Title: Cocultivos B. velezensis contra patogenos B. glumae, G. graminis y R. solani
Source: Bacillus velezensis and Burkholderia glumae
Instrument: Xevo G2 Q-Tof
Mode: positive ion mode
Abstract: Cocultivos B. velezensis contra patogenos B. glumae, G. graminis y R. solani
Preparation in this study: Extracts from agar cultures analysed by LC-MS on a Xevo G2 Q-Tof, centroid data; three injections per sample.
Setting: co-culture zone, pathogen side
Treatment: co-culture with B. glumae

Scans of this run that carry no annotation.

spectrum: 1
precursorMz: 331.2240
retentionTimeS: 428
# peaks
  301.173[1000]
  315.184[572]
  171.106[348]
  158.101[255]
  316.195[253]
  134.089[196]
  157.097[172]
  174.132[161]
  302.125[112]
  102.095[105]
  256.109[104]
  196.136[99]
  184.114[94]
  128.061[86]
  196.112[77]
  126.098[70]
  302.168[70]
  88.078[69]
  223.138[63]
  91.054[62]
  133.094[62]
  209.116[62]
  259.141[59]
  299.145[59]
  135.097[50]
  274.170[50]
  119.081[46]
  132.082[46]
  191.058[46]
  167.002[44]
  240.064[42]
//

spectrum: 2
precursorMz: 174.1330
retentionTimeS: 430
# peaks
  144.083[1000]
  130.068[662]
  117.060[438]
  91.057[384]
  158.100[322]
  132.083[293]
  143.076[222]
  145.092[169]
  118.067[153]
  127.060[127]
  115.057[126]
  77.042[125]
  131.075[112]
  159.105[96]
  105.072[83]
  174.136[73]
  128.062[69]
  103.057[64]
  141.071[57]
  106.065[46]
  116.061[44]
  143.060[40]
//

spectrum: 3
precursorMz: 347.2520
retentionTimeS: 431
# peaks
  174.131[1000]
  132.084[308]
  120.083[225]
  175.133[123]
  144.083[102]
  158.101[99]
  145.092[91]
  159.105[87]
  317.208[84]
  347.252[70]
  118.068[70]
  134.101[45]
  219.103[45]
  146.099[41]
//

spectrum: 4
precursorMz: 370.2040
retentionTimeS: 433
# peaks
  149.026[1000]
  238.053[268]
  212.074[178]
  240.069[135]
  121.031[100]
  150.029[68]
  211.066[67]
  239.058[41]
//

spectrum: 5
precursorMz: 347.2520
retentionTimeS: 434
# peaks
  174.131[1000]
  132.083[260]
  175.133[126]
  144.084[117]
  158.099[106]
  347.251[78]
  145.090[75]
  317.206[73]
  159.108[71]
  118.068[65]
  117.058[47]
//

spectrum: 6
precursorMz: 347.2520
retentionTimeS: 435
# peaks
  174.131[1000]
  132.084[327]
  175.134[146]
  158.099[141]
  144.083[116]
  159.106[104]
  317.206[97]
  347.253[96]
  118.067[90]
  145.091[89]
  134.099[41]
//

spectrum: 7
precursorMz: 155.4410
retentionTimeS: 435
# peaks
  115.057[1000]
  143.077[421]
  91.057[374]
  89.041[239]
  117.060[237]
  127.059[229]
  128.064[216]
  144.085[197]
  142.069[156]
  118.067[117]
  129.058[112]
  129.075[109]
  130.069[95]
  141.058[75]
  116.065[70]
  90.045[67]
//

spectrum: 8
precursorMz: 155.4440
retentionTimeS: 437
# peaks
  115.057[1000]
  143.076[951]
  91.058[500]
  142.069[270]
  127.055[192]
  130.070[185]
  128.063[179]
  116.061[146]
  129.073[132]
  89.043[111]
  144.085[93]
  117.060[81]
  140.052[73]
  141.058[73]
  117.068[69]
//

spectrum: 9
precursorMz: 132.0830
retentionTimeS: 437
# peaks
  117.060[1000]
  89.041[479]
  77.042[217]
  130.069[159]
  91.054[122]
  90.050[116]
  103.053[109]
  118.064[107]
  105.072[96]
  79.057[87]
  115.059[57]
  104.058[51]
//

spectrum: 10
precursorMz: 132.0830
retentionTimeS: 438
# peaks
  117.060[1000]
  89.043[509]
  90.048[440]
  130.068[213]
  91.055[181]
  118.061[170]
  77.043[118]
  103.057[104]
  105.072[67]
  119.079[59]
  77.036[41]
//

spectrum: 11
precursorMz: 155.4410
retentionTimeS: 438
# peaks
  115.057[1000]
  143.076[868]
  91.058[349]
  128.064[246]
  142.070[210]
  144.082[187]
  116.064[152]
  89.043[94]
  129.072[87]
  117.062[81]
  140.059[70]
  130.065[63]
  113.039[56]
  131.069[51]
  141.057[51]
  141.075[50]
  116.047[43]
  102.048[41]
  127.055[41]
//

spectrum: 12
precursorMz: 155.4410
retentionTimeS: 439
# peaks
  115.057[1000]
  143.076[894]
  116.060[349]
  91.056[341]
  144.085[318]
  127.057[244]
  142.065[240]
  89.042[158]
  140.050[104]
  128.054[87]
  117.062[83]
  130.070[76]
  141.078[67]
  145.066[52]
  90.045[45]
  129.074[42]
//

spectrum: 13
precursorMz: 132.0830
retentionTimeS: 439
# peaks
  117.059[1000]
  89.042[656]
  77.040[295]
  91.057[272]
  90.050[229]
  118.064[153]
  105.055[113]
  130.067[98]
  115.060[88]
  103.057[82]
  105.072[58]
  79.059[57]
  92.028[51]
  65.042[50]
  104.055[43]
//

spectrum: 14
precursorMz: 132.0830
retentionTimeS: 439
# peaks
  117.060[1000]
  89.041[540]
  90.048[392]
  77.041[231]
  91.054[193]
  104.055[131]
  130.064[127]
  132.087[110]
  105.074[99]
  115.055[93]
  79.059[72]
  98.968[63]
  116.053[61]
  104.068[60]
  105.084[55]
  91.062[46]
  103.063[46]
  92.031[44]
  121.087[44]
  103.057[43]
//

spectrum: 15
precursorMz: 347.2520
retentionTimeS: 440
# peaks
  174.131[1000]
  132.084[315]
  158.100[151]
  144.084[120]
  175.134[114]
  159.107[107]
  347.252[106]
  317.206[100]
  118.068[93]
  145.091[74]
//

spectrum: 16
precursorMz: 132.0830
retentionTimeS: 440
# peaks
  117.061[1000]
  89.042[447]
  92.025[216]
  90.048[200]
  130.070[176]
  132.079[149]
  77.045[122]
  118.063[113]
  92.060[85]
  104.062[73]
  105.068[70]
  74.947[67]
  91.059[57]
  93.070[48]
  115.059[43]
  114.036[42]
//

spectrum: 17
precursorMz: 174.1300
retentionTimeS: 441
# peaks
  144.084[1000]
  130.068[520]
  117.060[415]
  158.099[349]
  91.057[205]
  143.076[203]
  145.088[171]
  118.066[167]
  115.056[162]
  132.084[133]
  159.105[105]
  127.057[101]
  131.073[92]
  103.057[86]
  106.068[80]
  89.041[41]
//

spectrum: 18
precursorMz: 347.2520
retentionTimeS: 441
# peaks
  174.131[1000]
  132.083[304]
  158.099[136]
  144.083[116]
  347.252[112]
  175.134[94]
  317.205[92]
  159.106[91]
  118.068[79]
  145.090[73]
//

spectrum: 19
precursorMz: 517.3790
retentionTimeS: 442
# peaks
  517.375[1000]
  174.131[570]
  132.083[50]
//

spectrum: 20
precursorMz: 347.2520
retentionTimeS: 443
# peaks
  174.131[1000]
  132.083[262]
  144.082[121]
  158.100[110]
  347.253[103]
  175.134[99]
  317.205[86]
  118.067[83]
  159.107[72]
  145.091[62]
//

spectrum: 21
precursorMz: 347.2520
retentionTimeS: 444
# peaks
  174.130[1000]
  132.084[234]
  175.135[115]
  158.099[105]
  144.083[92]
  159.108[90]
  317.209[78]
  347.253[75]
  118.068[71]
  145.090[55]
//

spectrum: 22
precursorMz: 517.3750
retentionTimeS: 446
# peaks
  517.376[1000]
  174.130[183]
  132.082[25]
//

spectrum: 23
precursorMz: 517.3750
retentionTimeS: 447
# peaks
  517.376[1000]
  174.131[240]
  118.068[21]
  132.084[16]
  372.249[10]
//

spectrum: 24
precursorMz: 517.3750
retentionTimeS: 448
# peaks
  517.375[1000]
  174.131[545]
  132.081[23]
//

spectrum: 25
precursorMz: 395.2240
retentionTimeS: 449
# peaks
  395.225[1000]
  180.140[71]
  175.084[70]
  258.184[57]
  177.122[50]
  191.111[43]
  205.080[41]
  175.126[40]
  297.175[40]
  303.164[40]
  137.103[39]
  192.173[36]
  179.032[34]
  200.147[30]
  130.073[29]
  133.099[29]
  92.051[27]
  252.168[27]
  178.139[26]
  342.221[25]
  117.056[24]
  209.063[24]
  107.089[23]
  179.106[23]
  280.700[23]
  98.989[22]
  194.154[22]
  208.084[22]
  248.142[22]
  257.273[22]
  95.086[21]
  97.080[21]
  135.045[21]
  172.108[21]
  210.125[21]
  299.850[21]
//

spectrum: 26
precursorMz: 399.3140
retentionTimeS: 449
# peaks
  399.314[1000]
  387.283[160]
  371.253[82]
  317.200[70]
  185.120[51]
  318.215[46]
  388.288[35]
  228.138[33]
  372.265[30]
  116.044[30]
  357.247[27]
  254.922[24]
  160.112[23]
  302.174[22]
  342.213[22]
  132.088[19]
  135.019[19]
  137.015[19]
  230.193[19]
  371.214[19]
  248.946[18]
  161.121[16]
  179.978[16]
  173.037[15]
  231.139[15]
  85.050[14]
  230.277[14]
  173.987[14]
  373.264[13]
  155.010[13]
  127.074[12]
  359.230[12]
  127.064[12]
  158.100[12]
  214.167[12]
  80.060[11]
//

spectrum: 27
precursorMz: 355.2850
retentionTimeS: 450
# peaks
  175.080[1000]
  191.112[426]
  119.089[367]
  177.130[340]
  105.073[257]
  91.058[237]
  147.045[234]
  116.061[216]
  121.067[216]
  147.084[213]
  133.099[207]
  95.087[160]
  147.126[154]
  324.325[148]
  327.195[148]
  137.098[145]
  123.098[139]
  81.037[133]
  210.886[124]
  117.068[118]
  170.095[112]
  239.077[106]
  88.082[104]
  106.081[98]
  174.133[98]
  118.075[92]
  217.901[92]
  119.054[89]
  245.959[89]
  149.134[83]
  182.887[83]
  113.080[80]
  122.075[80]
  280.846[80]
  75.029[77]
  97.052[77]
//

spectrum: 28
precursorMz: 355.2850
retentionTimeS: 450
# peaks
  355.288[1000]
  191.112[490]
  175.077[368]
  177.131[296]
  132.089[148]
  137.097[124]
  91.054[119]
  341.245[106]
  116.058[93]
  129.074[88]
  174.142[86]
  119.051[85]
  121.067[83]
  120.888[80]
  93.062[77]
  107.088[77]
  97.050[75]
  135.080[75]
  209.879[73]
  130.995[72]
  313.177[60]
  135.119[59]
  105.068[57]
  230.096[57]
  192.113[55]
  141.135[54]
  291.685[54]
  214.130[50]
  79.057[49]
  154.090[47]
  81.068[46]
  300.164[46]
  88.021[42]
  146.089[42]
  168.084[42]
  133.104[41]
//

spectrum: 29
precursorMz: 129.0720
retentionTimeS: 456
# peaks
  127.057[1000]
  102.049[588]
  129.070[468]
  77.040[304]
  103.054[225]
  126.048[199]
  117.059[184]
  76.037[107]
  117.072[87]
  79.056[78]
  78.051[60]
  126.960[52]
  79.007[40]
  89.042[40]
//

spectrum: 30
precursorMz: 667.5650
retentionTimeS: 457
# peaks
  115.089[1000]
  352.284[211]
  116.075[128]
  70.068[122]
  333.292[95]
  116.095[88]
  351.300[63]
  97.077[52]
  353.290[42]
//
